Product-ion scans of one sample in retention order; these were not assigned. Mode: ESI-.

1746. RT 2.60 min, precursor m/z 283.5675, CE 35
151.026|100
152.029|5

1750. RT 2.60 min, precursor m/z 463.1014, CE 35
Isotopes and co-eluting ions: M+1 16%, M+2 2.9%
96.960|100
226.392|5
245.092|3

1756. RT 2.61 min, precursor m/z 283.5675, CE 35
151.026|100
152.023|1
152.029|4

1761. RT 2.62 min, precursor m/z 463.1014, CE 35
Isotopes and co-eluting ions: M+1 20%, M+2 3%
96.960|100
218.996|1
245.092|3

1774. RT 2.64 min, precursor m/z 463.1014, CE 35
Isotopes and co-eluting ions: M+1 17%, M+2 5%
96.960|100
218.997|2
226.389|5
245.092|3

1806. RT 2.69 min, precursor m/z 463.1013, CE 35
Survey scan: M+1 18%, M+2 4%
96.960|100
226.389|5
245.092|3

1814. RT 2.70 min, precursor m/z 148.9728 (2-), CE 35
59.014|3
79.957|100
80.965|7
81.953|4
95.952|5
96.960|7
123.008|8
136.016|2
137.024|2
138.032|3
148.973|2
188.986|4
202.965|7
217.988|7
226.384|1

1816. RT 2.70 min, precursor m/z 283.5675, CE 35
124.007|1
151.026|100
152.029|4

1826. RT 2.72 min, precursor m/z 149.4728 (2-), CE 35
59.014|2
79.957|100
80.965|7
81.953|4
95.952|4
96.960|8
123.008|9
136.016|2
137.024|2
138.032|3
188.986|4
202.965|7
217.989|8

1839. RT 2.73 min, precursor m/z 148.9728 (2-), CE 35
59.014|3
79.957|100
80.965|8
81.953|4
95.952|5
96.960|8
101.024|1
123.008|8
136.016|2
137.024|2
138.032|2
148.973|2
188.986|3
202.965|7
216.980|1
217.988|8

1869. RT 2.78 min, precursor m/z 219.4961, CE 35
79.957|26
80.965|12
84.045|4
91.022|2
96.960|1
124.016|30
125.020|2
139.040|100
140.043|7
203.973|11

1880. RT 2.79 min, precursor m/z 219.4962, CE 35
79.957|31
80.965|14
84.045|5
91.022|2
124.016|32
125.020|2
139.040|100
140.043|7
159.066|1
203.973|15
204.977|1

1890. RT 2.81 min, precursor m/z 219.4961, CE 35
79.957|45
80.965|19
84.045|2
91.022|2
124.016|37
125.020|2
139.040|100
140.043|7
203.973|32
204.976|2

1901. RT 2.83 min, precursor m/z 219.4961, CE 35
79.957|72
80.965|25
84.045|2
96.960|2
123.008|1
124.016|42
125.020|2
132.045|1
139.040|100
140.043|9
203.973|49
204.976|3

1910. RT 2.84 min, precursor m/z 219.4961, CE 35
79.957|74
80.965|29
91.022|1
124.016|45
125.019|2
139.040|100
140.043|8
203.973|63
204.976|4

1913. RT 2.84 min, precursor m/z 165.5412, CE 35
59.014|5
108.020|100
126.030|14
151.027|5

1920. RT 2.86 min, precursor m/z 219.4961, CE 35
62.088|1
79.957|80
80.965|28
102.996|1
124.016|45
125.020|3
139.040|100
140.043|7
159.198|1
203.973|64
204.976|4

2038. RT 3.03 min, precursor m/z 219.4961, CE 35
71.995|1
79.957|57
80.965|20
84.045|1
96.960|2
120.012|2
124.016|41
125.020|2
139.003|15
139.040|100
140.011|2
140.043|6
141.019|2
161.082|2
203.973|39
204.976|3

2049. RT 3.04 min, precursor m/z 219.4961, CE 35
59.014|2
79.957|59
80.965|20
83.050|1
89.006|1
91.022|1
96.960|4
111.009|1
120.012|2
123.009|1
124.016|40
125.019|2
139.003|26
139.040|100
140.012|4
140.043|6
141.019|2
159.065|1
160.896|1
161.082|1
203.973|37
204.975|2

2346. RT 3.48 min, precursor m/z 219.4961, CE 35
79.957|20
84.045|2
89.006|2
91.022|39
123.008|2
124.016|21
125.019|1
139.003|2
139.040|100
140.043|7
155.035|2
203.973|4

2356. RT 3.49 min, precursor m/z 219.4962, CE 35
79.957|23
84.045|1
91.022|28
123.009|1
124.016|19
125.020|1
132.045|1
139.003|1
139.040|100
140.043|7
155.035|2
203.973|3

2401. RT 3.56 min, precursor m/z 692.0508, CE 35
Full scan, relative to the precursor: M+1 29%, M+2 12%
150.056|6
230.012|100
231.015|6

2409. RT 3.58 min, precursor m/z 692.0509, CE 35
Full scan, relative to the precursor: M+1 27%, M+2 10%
150.056|6
226.380|3
226.396|5
230.012|100
231.015|6

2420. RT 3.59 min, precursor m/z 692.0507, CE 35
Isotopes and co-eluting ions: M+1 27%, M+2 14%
150.055|6
230.012|100
231.016|7

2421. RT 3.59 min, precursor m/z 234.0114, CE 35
79.957|14
80.965|2
81.953|2
96.960|6
98.024|1
105.001|2
109.029|4
138.032|5
150.056|5
151.059|46
152.061|3
153.019|65
153.055|100
154.022|5
154.059|10
203.001|4
234.014|4

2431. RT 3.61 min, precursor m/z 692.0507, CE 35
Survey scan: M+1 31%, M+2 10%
150.056|6
226.386|9
230.012|100
231.016|7

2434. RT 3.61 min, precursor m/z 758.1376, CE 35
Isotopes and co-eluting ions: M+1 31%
150.056|8
230.012|100
231.015|7
376.056|1

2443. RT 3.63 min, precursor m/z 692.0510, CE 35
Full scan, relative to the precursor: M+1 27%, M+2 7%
150.056|7
230.012|100
231.016|6

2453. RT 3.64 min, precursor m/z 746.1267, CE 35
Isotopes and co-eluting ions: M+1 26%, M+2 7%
150.056|7
230.012|100
231.016|7

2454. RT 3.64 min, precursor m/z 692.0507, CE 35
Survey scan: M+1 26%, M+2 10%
150.056|7
230.012|100
231.016|7

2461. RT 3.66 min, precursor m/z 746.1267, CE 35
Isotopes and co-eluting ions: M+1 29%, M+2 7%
150.056|7
230.012|100
231.015|6

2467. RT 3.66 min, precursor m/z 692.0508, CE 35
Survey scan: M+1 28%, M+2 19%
150.056|8
230.012|100
231.015|7

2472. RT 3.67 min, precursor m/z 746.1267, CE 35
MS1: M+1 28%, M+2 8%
150.055|7
230.012|100
231.015|7

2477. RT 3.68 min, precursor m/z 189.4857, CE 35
79.957|10
80.965|3
109.029|100
110.032|5

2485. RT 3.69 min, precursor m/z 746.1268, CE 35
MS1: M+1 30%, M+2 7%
150.056|7
230.012|100
231.016|7
506.101|1

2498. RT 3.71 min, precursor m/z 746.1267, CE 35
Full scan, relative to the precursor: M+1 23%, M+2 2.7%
150.056|8
230.012|100
231.015|6
506.101|3

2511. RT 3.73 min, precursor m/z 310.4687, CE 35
51.069|2
56.083|2
56.892|2
79.957|5
150.056|71
151.059|7
223.184|2
230.012|100
231.016|8
299.291|2
303.021|2

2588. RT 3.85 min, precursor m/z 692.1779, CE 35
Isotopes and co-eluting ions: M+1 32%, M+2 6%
79.957|2
150.056|26
151.059|2
230.012|100
231.016|6

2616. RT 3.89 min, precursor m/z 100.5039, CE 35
47.912|44
49.036|43
56.014|43
72.993|100
73.029|46

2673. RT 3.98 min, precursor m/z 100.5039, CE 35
56.014|16
57.034|31
72.993|100

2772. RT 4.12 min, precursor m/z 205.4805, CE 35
79.957|4
123.009|3
125.024|100
126.027|6

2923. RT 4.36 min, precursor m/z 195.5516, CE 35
60.997|2
107.865|2
110.036|5
138.031|2
180.028|100
181.032|5

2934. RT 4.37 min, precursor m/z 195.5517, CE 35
110.036|4
138.031|3
151.059|2
180.028|100
181.032|5

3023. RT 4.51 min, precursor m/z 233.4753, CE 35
79.019|1
79.957|2
80.965|7
96.960|2
98.024|1
105.038|9
107.013|8
107.050|2
109.029|3
135.008|4
145.050|3
151.003|9
151.040|7
152.043|1
153.019|44
153.055|3
153.092|5
154.022|3
197.081|2
214.965|100
215.092|10
215.968|9

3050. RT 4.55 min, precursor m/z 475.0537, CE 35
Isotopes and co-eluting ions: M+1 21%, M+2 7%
79.957|1
93.034|9
172.991|100
173.994|5
174.987|4

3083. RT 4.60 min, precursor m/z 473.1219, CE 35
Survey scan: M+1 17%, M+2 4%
79.957|2
93.034|11
172.991|100
173.994|5

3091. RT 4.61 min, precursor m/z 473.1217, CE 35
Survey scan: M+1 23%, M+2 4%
79.957|2
93.034|10
172.991|100
173.994|5

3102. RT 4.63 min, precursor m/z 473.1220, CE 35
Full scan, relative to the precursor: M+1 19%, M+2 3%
79.957|2
93.034|10
172.991|100
173.994|5

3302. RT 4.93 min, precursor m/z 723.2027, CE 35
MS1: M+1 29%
100.004|3
118.051|4
144.030|3
182.028|100
183.031|6

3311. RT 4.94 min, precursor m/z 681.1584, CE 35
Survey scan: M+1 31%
113.024|3
182.028|100
183.031|7
193.050|5

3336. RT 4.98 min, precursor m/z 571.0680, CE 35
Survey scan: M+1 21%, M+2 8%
90.104|1
113.024|2
116.017|2
117.132|1
179.034|74
180.038|5
182.027|3
195.030|2
224.064|1
236.011|1
242.048|3
258.991|100
259.994|9
261.044|1
276.020|1
294.004|1
314.841|1
408.773|2
485.006|1
496.953|1
522.108|1

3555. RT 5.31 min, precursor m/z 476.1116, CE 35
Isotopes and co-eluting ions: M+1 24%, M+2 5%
56.966|1
79.957|18
80.965|23
81.953|2
82.961|3
84.066|1
126.860|2
132.045|5
133.049|2
212.002|100
213.005|61
213.997|26
335.986|1

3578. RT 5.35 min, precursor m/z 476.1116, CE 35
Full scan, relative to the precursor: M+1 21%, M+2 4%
69.036|2
79.897|2
79.957|15
80.965|20
81.953|2
82.961|3
129.064|2
132.045|6
133.048|3
212.002|100
213.005|61
213.997|25

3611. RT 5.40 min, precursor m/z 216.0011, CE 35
59.014|1
81.953|3
82.961|3
133.048|1
135.045|100
136.048|9
145.061|1
153.092|7
171.102|3
173.093|1
216.004|1

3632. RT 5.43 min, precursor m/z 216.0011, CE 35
81.953|2
82.961|2
135.045|100
136.048|7
153.091|4
155.071|2
171.102|2
173.093|1
216.004|1

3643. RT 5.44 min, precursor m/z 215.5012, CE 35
59.014|2
81.953|3
82.961|3
133.048|1
135.045|100
136.048|8
153.092|4
155.071|5
171.102|3
173.093|2

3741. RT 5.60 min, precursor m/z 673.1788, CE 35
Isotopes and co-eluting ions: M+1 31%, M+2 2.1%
79.957|2
96.960|5
134.037|2
149.060|3
178.026|3
193.050|100
194.053|7
212.002|2
229.017|2
273.007|30
274.010|2

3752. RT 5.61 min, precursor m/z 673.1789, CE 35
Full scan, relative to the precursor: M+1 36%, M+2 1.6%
79.957|2
96.960|6
134.037|2
149.061|3
178.027|3
193.050|100
194.053|7
212.002|5
229.017|3
245.012|2
273.007|30
274.010|3
286.747|1

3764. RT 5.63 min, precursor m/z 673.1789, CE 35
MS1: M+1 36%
79.957|4
80.965|1
95.014|1
96.960|6
113.024|5
134.037|2
149.061|4
165.056|1
178.027|3
193.050|100
194.053|8
212.002|22
213.005|2
225.750|1
229.017|2
233.012|2
245.012|7
246.015|2
273.007|29
274.010|2
395.758|1
484.851|1

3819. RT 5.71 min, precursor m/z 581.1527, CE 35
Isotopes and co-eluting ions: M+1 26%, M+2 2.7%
79.957|2
108.021|1
123.045|15
203.001|100
204.005|6

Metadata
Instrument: Thermo Orbitrap Exploris 480
Run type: pooled QC
Sample: material: Urine; chromatography: Reversed phase; ACQUITY UPLC HSS C18 (100 x 2.1mm,1.8um)
Title: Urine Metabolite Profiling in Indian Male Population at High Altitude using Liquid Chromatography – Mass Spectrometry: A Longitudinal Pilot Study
